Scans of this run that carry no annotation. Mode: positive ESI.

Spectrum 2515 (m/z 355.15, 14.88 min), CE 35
- > 50 %: 182.10, 336.97
- 10–50 %: 319.22, 164.09

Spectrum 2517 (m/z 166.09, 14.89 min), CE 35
- > 50 %: 120.05
- ≤ 10 %: 121.03, 148.98

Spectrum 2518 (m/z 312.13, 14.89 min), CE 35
- > 50 %: 276.93
- 10–50 %: 230.98, 248.94
- ≤ 10 %: 259.06, 105.10

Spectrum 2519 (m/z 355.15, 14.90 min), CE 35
- > 50 %: 182.06, 337.03
- 10–50 %: 164.15
- ≤ 10 %: 319.18, 336.30

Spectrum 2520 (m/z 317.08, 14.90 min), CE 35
- > 50 %: 273.18
- ≤ 10 %: 231.14, 271.11, 248.13

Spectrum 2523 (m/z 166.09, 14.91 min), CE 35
- > 50 %: 120.10
- ≤ 10 %: 121.10, 149.08

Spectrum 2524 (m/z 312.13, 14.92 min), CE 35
- > 50 %: 276.94
- 10–50 %: 231.14
- ≤ 10 %: 249.01, 259.22, 105.04

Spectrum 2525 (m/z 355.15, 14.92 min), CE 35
- > 50 %: 182.04, 336.98
- 10–50 %: 164.05
- ≤ 10 %: 319.15

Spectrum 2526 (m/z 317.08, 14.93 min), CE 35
- > 50 %: 273.25
- ≤ 10 %: 231.19, 271.15, 227.09

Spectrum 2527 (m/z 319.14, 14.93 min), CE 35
- > 50 %: 157.11, 301.16
- 10–50 %: 275.18
- ≤ 10 %: 182.13, 283.07, 273.08, 230.13, 185.01, 229.20, 164.03, 259.07, 274.21, 257.25, 288.18, 302.16, 289.17, 158.99

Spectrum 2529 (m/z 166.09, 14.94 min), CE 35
- > 50 %: 120.04
- ≤ 10 %: 121.10, 149.01, 125.92

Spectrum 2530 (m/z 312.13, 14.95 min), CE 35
- > 50 %: 276.97
- 10–50 %: 230.98, 249.03
- ≤ 10 %: 259.08, 266.10, 105.00

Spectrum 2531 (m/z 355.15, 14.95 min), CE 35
- > 50 %: 182.07, 336.98
- 10–50 %: 164.13
- ≤ 10 %: 319.12

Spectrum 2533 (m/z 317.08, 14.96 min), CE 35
- > 50 %: 273.15
- ≤ 10 %: 271.04, 299.13, 231.03

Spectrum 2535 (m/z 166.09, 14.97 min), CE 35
- > 50 %: 120.07
- ≤ 10 %: 121.06, 125.98, 149.02

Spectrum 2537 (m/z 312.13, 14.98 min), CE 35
- > 50 %: 276.92
- 10–50 %: 230.97, 248.95
- ≤ 10 %: 259.02, 266.18, 105.07, 294.22

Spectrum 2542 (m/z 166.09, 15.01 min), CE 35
- > 50 %: 120.19
- ≤ 10 %: 149.05

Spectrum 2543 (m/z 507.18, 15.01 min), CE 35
- > 50 %: 345.18
- 10–50 %: 327.23

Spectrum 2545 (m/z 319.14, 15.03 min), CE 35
- > 50 %: 157.15, 301.09
- 10–50 %: 288.27, 302.14
- ≤ 10 %: 273.12, 283.23, 275.31, 276.37, 289.26, 185.13, 269.31, 274.31, 309.99, 291.19, 259.30, 287.34, 124.04, 245.83, 229.11

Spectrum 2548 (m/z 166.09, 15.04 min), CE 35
- > 50 %: 120.01
- ≤ 10 %: 149.01

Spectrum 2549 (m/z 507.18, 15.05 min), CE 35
- > 50 %: 345.20
- 10–50 %: 327.31

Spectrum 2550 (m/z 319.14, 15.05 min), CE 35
- > 50 %: 157.09, 301.08
- 10–50 %: 275.30, 288.20, 289.12
- ≤ 10 %: 283.24, 302.22, 124.14, 319.23, 185.08, 273.04, 276.23, 286.94, 291.20, 269.22, 310.54, 164.03, 277.35, 196.14, 298.16, 290.17, 222.39

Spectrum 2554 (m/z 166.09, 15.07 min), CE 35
- > 50 %: 120.07
- ≤ 10 %: 149.01

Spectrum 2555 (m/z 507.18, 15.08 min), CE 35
- > 50 %: 345.17
- 10–50 %: 327.24

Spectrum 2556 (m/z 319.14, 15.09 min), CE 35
- > 50 %: 157.11, 301.16
- 10–50 %: 283.17, 276.16, 273.17, 124.02
- ≤ 10 %: 302.28, 309.71, 288.25, 269.35, 275.22, 196.19, 289.14, 184.96, 310.62, 182.03, 257.38, 156.25, 261.02, 164.14, 277.55, 274.24

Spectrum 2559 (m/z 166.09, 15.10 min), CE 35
- > 50 %: 120.07
- 10–50 %: 126.00
- ≤ 10 %: 121.09, 149.05, 144.56

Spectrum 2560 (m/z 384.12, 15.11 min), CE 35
- > 50 %: 252.18

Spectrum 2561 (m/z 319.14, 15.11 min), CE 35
- > 50 %: 301.21, 157.11, 283.27
- 10–50 %: 276.08, 182.11, 302.21, 124.04, 196.15
- ≤ 10 %: 163.97, 230.16, 198.18, 273.26, 258.23, 289.24, 310.09, 287.28, 185.05, 291.30, 259.15, 312.51, 278.15, 231.15

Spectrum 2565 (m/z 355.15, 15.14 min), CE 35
- > 50 %: 337.10
- 10–50 %: 182.06
- ≤ 10 %: 338.11, 319.11

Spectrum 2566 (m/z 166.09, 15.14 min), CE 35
- > 50 %: 120.07
- ≤ 10 %: 149.15

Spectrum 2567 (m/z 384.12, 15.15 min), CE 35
- > 50 %: 252.18

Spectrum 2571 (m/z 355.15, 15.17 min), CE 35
- > 50 %: 337.09
- 10–50 %: 182.07
- ≤ 10 %: 338.12, 164.11, 319.17

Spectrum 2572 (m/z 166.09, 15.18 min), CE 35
- > 50 %: 120.04
- ≤ 10 %: 149.02

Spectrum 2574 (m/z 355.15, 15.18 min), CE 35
- > 50 %: 338.18
- 10–50 %: 183.08, 182.01, 337.56
- ≤ 10 %: 347.10, 320.08

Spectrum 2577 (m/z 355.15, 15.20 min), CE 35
- > 50 %: 337.05
- 10–50 %: 182.03
- ≤ 10 %: 338.09

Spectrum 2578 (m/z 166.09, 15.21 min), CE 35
- > 50 %: 120.01
- ≤ 10 %: 149.07

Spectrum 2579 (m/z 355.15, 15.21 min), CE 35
- > 50 %: 338.16
- 10–50 %: 183.11, 182.05, 337.51, 347.00
- ≤ 10 %: 320.20, 278.11, 339.22, 303.21

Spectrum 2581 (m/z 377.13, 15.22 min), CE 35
- > 50 %: 359.17
- 10–50 %: 317.18, 207.05, 215.18, 291.20, 311.26, 204.19
- ≤ 10 %: 176.16, 205.99, 360.22, 341.14

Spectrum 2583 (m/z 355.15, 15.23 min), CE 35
- > 50 %: 337.07
- 10–50 %: 182.09
- ≤ 10 %: 338.08, 319.19

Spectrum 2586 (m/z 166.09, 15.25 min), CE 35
- > 50 %: 120.10
- ≤ 10 %: 149.13

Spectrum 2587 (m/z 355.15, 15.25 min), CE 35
- > 50 %: 338.15
- 10–50 %: 182.10, 183.12, 337.44
- ≤ 10 %: 347.07, 278.33, 320.10, 321.19

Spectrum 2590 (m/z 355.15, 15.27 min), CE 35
- > 50 %: 337.06
- 10–50 %: 182.19
- ≤ 10 %: 164.14

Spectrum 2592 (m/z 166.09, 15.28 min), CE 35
- > 50 %: 119.99
- ≤ 10 %: 149.09

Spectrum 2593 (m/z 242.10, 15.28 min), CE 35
- > 50 %: 224.17
- 10–50 %: 153.08, 111.94, 196.18
- ≤ 10 %: 83.03

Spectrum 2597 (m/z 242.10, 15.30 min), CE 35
- > 50 %: 224.16
- 10–50 %: 153.00, 111.97, 196.19
- ≤ 10 %: 83.00

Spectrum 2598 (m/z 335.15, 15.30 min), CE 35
- > 50 %: 156.06
- 10–50 %: 317.19
- ≤ 10 %: 138.17, 317.92

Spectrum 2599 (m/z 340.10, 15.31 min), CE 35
- > 50 %: 322.15
- 10–50 %: 321.25, 185.05, 323.09, 294.12, 340.02
- ≤ 10 %: 269.24, 304.09, 289.53, 178.18, 330.51, 296.44, 298.43, 143.11, 303.22, 295.36, 249.33, 304.88, 331.18, 317.34, 211.17, 226.40

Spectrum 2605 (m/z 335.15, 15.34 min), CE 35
- > 50 %: 156.04
- 10–50 %: 317.49
- ≤ 10 %: 138.04

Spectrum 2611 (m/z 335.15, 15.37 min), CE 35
- > 50 %: 156.11
- 10–50 %: 317.38
- ≤ 10 %: 138.04, 289.14, 299.11

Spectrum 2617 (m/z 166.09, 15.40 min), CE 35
- > 50 %: 120.07
- ≤ 10 %: 149.04

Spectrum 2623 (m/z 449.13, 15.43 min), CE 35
- > 50 %: 143.02
- 10–50 %: 431.19
- ≤ 10 %: 405.14, 430.33, 402.95

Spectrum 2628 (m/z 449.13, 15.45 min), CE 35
- > 50 %: 142.95
- ≤ 10 %: 431.24, 430.32

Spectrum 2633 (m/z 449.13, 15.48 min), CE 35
- > 50 %: 143.01
- ≤ 10 %: 431.15, 405.29, 430.44

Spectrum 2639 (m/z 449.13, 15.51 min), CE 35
- > 50 %: 142.97
- 10–50 %: 431.23
- ≤ 10 %: 405.49, 403.09, 430.59, 404.75, 320.37, 413.10

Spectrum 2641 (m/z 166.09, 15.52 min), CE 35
- > 50 %: 120.03
- ≤ 10 %: 149.09

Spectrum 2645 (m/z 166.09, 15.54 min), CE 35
- > 50 %: 120.05
- ≤ 10 %: 149.06

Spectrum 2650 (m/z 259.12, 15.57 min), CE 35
- > 50 %: 203.08
- 10–50 %: 241.17, 242.12
- ≤ 10 %: 231.30, 143.13, 250.12, 146.98, 199.16, 213.13, 245.30, 244.32, 185.17, 240.27

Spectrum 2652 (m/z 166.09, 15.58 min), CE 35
- > 50 %: 120.09
- ≤ 10 %: 149.17

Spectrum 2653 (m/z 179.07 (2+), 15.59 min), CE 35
- > 50 %: 158.46, 167.21
- 10–50 %: 161.08, 151.09, 107.11, 162.07
- ≤ 10 %: 133.07, 130.55, 137.11, 147.12, 78.99, 113.05, 139.40

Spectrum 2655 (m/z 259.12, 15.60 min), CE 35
- > 50 %: 203.14
- 10–50 %: 230.23, 241.19, 229.39, 240.03, 202.08, 214.09, 231.20, 146.98
- ≤ 10 %: 242.18, 217.94, 129.08, 215.33, 243.20, 223.90, 204.20, 216.44, 213.05, 211.48, 245.22, 195.39, 143.07

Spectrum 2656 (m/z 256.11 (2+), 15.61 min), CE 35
- > 50 %: 228.13
- 10–50 %: 200.09, 394.70, 335.08

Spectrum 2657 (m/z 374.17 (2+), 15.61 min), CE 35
- > 50 %: 256.23
- 10–50 %: 228.16
- ≤ 10 %: 200.19

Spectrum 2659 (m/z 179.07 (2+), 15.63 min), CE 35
- > 50 %: 158.54, 167.30
- 10–50 %: 161.08, 151.10, 107.02, 162.16, 133.08, 137.06
- ≤ 10 %: 79.06, 113.08, 147.08, 81.07, 130.56, 164.06

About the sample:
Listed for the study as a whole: Medicago truncatula, blank sample
Instrument: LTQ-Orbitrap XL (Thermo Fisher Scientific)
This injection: cultivar: Jemalong A17; organism: Medicago truncatula; tissue: shoot; treatment: 34S-labeled
Dataset: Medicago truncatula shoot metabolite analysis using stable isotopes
